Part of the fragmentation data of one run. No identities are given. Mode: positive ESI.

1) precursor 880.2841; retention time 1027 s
strong (>30%): 597.408 598.367 599.327 600.423 623.480 624.357 625.311
medium (5-30%): 304.022 577.361 599.612 601.182 625.498 626.326 801.475

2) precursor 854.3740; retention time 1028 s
strong (>30%): 575.402 597.390 599.400
medium (5-30%): 258.741 403.084 571.342 573.363 574.316 576.364 577.449 583.181 598.321 716.272 755.369

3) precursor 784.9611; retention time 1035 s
strong (>30%): 455.304 502.053 504.147 505.397 522.240 595.397 599.553 600.456 641.334 697.365 704.241 722.452 729.241 739.460

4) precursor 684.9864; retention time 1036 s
strong (>30%): 666.612 667.660
medium (5-30%): 648.536 668.418 668.679

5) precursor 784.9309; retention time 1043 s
strong (>30%): 439.147 599.362 666.522 722.554 782.369
medium (5-30%): 266.022 403.771 502.240 521.333 522.399 572.805 703.376 703.657 737.944

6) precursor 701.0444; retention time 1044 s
strong (>30%): 682.576 683.581
medium (5-30%): 646.471 664.464 664.721 665.117 665.490 665.668 683.753 684.546

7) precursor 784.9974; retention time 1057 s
strong (>30%): 495.992 511.149
medium (5-30%): 433.870 501.241 511.381 611.424 719.333 737.018 743.866

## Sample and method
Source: Fungi
Mass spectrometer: amaZon X
Preparation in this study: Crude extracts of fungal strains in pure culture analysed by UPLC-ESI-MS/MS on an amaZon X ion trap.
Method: UPLC-ESI-MS/MS, amaZon X
Setting: root endosphere isolate
Material: crude extract of pure fungal culture
Study: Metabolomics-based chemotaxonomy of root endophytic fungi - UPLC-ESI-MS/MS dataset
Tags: Endophytes, Fungi
